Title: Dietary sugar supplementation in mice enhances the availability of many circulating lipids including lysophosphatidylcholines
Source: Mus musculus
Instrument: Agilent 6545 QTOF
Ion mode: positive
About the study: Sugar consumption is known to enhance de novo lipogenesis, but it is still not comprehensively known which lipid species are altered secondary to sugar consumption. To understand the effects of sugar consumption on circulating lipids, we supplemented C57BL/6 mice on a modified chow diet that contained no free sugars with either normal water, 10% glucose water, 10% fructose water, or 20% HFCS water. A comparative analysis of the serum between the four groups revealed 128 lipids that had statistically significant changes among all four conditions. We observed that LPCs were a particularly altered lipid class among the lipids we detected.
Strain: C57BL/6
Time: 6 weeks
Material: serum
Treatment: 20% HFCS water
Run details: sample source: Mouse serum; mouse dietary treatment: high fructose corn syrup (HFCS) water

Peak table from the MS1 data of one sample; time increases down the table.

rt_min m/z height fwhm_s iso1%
24.15 804.5 4.0e2 11 -
24.16 733.6 1.0e3 2 -
24.16 1026.9 4.1e2 4 -
24.16 748.5 4.0e2 8 -
24.17 711.6 9.2e2 3 -
24.17 936.6 3.4e2 4 -
24.18 1573.4 5.4e2 3 118
24.18 395.4 4.8e2 8 -
24.19 152.2 4.1e2 6 -
24.20 173.1 1.1e3 7 -
24.20 306.3 9.9e2 6 -
24.20 262.3 5.8e2 8 -
24.20 246.2 4.6e2 5 -
24.20 732.7 4.4e2 2 -
24.21 313.3 2.0e3 7 -
24.21 314.3 7.6e2 6 -
24.21 327.3 7.1e2 7 -
24.21 283.3 6.5e2 6 -
24.21 663.5 6.3e2 10 -
24.21 286.3 5.3e2 4 -
24.21 206.2 5.2e2 6 -
24.21 761.7 4.4e2 7 -
24.22 187.1 1.5e3 7 -
24.22 271.2 1.1e3 7 -
24.22 275.3 5.4e2 8 -
24.22 700.6 3.0e2 3 -
24.23 235.2 1.7e3 6 22
24.23 150.1 1.2e3 7 -
24.23 1363.2 5.0e2 4 96
24.23 301.3 4.0e2 6 -
24.23 299.3 1.4e3 7 -
24.23 288.3 1.2e3 6 -
24.23 255.2 1.1e3 6 -
24.23 834.8 5.7e2 8 -
24.24 285.3 1.4e3 6 -
24.24 231.2 8.9e2 6 -
24.25 260.2 1.2e3 6 -
24.25 274.3 7.7e2 7 -
24.25 241.2 6.6e2 7 -
24.25 160.1 3.3e2 5 -
